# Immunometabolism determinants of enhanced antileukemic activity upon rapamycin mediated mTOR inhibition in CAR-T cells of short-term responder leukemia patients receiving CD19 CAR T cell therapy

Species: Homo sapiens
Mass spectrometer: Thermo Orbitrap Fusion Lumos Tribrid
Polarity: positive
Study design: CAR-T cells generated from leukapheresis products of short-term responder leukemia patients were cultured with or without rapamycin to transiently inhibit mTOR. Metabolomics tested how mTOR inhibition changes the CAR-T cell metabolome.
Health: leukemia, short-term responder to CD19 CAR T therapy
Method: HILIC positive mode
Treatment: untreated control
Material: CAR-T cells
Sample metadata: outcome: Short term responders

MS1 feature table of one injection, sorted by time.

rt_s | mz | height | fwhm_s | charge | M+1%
919 | 131.0815 | 2.6e5 | 6 | - | -
919 | 98.0600 | 2.6e5 | 5 | - | -
919 | 108.0556 | 2.5e5 | 5 | - | -
919 | 208.1557 | 2.5e5 | 5 | - | -
919 | 166.0975 | 2.5e5 | 5 | - | -
919 | 146.1288 | 2.4e5 | 4 | - | -
919 | 139.1230 | 2.4e5 | 5 | - | -
919 | 208.1193 | 2.3e5 | 4 | - | -
919 | 100.0505 | 2.3e5 | 6 | - | -
919 | 148.0870 | 2.3e5 | 4 | - | -
919 | 197.1397 | 2.2e5 | 4 | - | -
919 | 170.0924 | 2.2e5 | 4 | - | -
919 | 193.1448 | 2.2e5 | 5 | - | -
919 | 94.0651 | 2.2e5 | 5 | - | -
919 | 183.1604 | 2.2e5 | 4 | - | -
919 | 95.0855 | 2.1e5 | 17 | - | -
919 | 98.0964 | 2.1e5 | 5 | - | -
919 | 96.0682 | 2.1e5 | 4 | - | -
919 | 141.1022 | 2.1e5 | 4 | - | -
919 | 129.0658 | 2.0e5 | 5 | - | -
919 | 146.0924 | 2.0e5 | 8 | - | -
919 | 107.0604 | 2.0e5 | 3 | - | -
919 | 137.1073 | 2.0e5 | 4 | - | -
919 | 195.1604 | 1.9e5 | 5 | - | -
919 | 183.0877 | 1.8e5 | 5 | - | -
919 | 210.1713 | 1.8e5 | 5 | - | -
919 | 107.0855 | 1.8e5 | 15 | - | -
919 | 191.1291 | 1.7e5 | 5 | - | -
919 | 116.0818 | 1.7e5 | 11 | - | -
919 | 160.1080 | 1.7e5 | 5 | - | -
919 | 142.0611 | 1.7e5 | 6 | - | -
919 | 193.1084 | 1.6e5 | 3 | - | -
919 | 139.0865 | 1.6e5 | 5 | - | -
919 | 176.0930 | 1.5e5 | 5 | - | -
919 | 157.1448 | 1.5e5 | 5 | - | -
919 | 184.1081 | 1.5e5 | 5 | - | -
919 | 198.1714 | 1.5e5 | 3 | - | -
919 | 144.1495 | 1.5e5 | 4 | - | -
919 | 199.1553 | 1.4e5 | 4 | - | -
919 | 172.1445 | 1.4e5 | 3 | - | -
919 | 199.1190 | 1.3e5 | 5 | - | -
919 | 209.1397 | 1.3e5 | 3 | - | -
919 | 198.1349 | 1.3e5 | 5 | - | -
919 | 187.1190 | 1.3e5 | 4 | - | -
919 | 133.0971 | 1.3e5 | 5 | - | -
919 | 212.1507 | 1.3e5 | 6 | - | -
919 | 222.1351 | 1.2e5 | 4 | - | -
919 | 137.0708 | 1.2e5 | 4 | - | -
919 | 166.1086 | 1.2e5 | 3 | - | -
919 | 194.1035 | 1.2e5 | 6 | - | -
919 | 138.1026 | 1.2e6 | 5 | 1 | 8
919 | 194.1400 | 7.3e5 | 5 | 1 | 11
919 | 98.9753 | 7.2e5 | 5 | - | -
919 | 137.0822 | 6.8e5 | 5 | - | -
919 | 139.0978 | 5.4e5 | 5 | - | -
919 | 179.1292 | 4.7e5 | 4 | - | -
919 | 143.0815 | 4.4e5 | 6 | - | -
919 | 178.1088 | 3.7e5 | 6 | - | -
919 | 196.1557 | 3.4e5 | 5 | - | -
919 | 158.1288 | 2.7e5 | 4 | - | -
919 | 165.0771 | 2.5e5 | 5 | - | -
919 | 141.1135 | 2.5e5 | 5 | - | -
919 | 152.0818 | 2.3e5 | 5 | - | -
919 | 170.1288 | 2.3e5 | 5 | - | -
919 | 210.1349 | 2.2e5 | 5 | - | -
919 | 116.1182 | 2.1e5 | 5 | - | -
919 | 204.1242 | 2.1e5 | 6 | - | -
919 | 124.0508 | 2.1e5 | 5 | - | -
919 | 161.0821 | 2.0e5 | 5 | - | -
919 | 182.0925 | 1.9e5 | 5 | - | -
919 | 185.1033 | 1.9e5 | 5 | - | -
919 | 220.1557 | 1.8e5 | 3 | - | -
919 | 166.1339 | 1.7e5 | 4 | - | -
919 | 219.1354 | 1.4e5 | 5 | - | -
919 | 180.1132 | 1.3e5 | 4 | - | -
919 | 143.1067 | 1.3e5 | 13 | - | -
919 | 233.1511 | 1.3e5 | 4 | - | -
919 | 100.0950 | 1.2e5 | 4 | - | -
919 | 224.1508 | 1.2e5 | 4 | - | -
919 | 168.0768 | 1.2e5 | 5 | - | -
920 | 192.1244 | 4.8e5 | 5 | 1 | 11
920 | 80.1310 | 4.2e5 | 12 | - | -
920 | 190.1087 | 2.5e5 | 5 | - | -
920 | 120.0557 | 1.3e5 | 5 | - | -
920 | 137.1325 | 1.3e5 | 16 | - | -
920 | 175.0980 | 1.2e5 | 5 | - | -
921 | 93.0214 | 2.4e5 | 15 | - | -
921 | 326.3055 | 1.2e5 | 4 | - | -
922 | 98.9753 | 1.2e6 | 2 | - | -
922 | 354.3366 | 4.7e5 | 3 | - | -
922 | 336.3262 | 2.1e5 | 6 | - | -
922 | 149.0234 | 1.3e5 | 9 | - | -
922 | 184.0733 | 3.0e5 | 5 | - | -
922 | 98.9842 | 1.9e5 | 9 | - | -
922 | 348.0703 | 1.3e5 | 6 | - | -
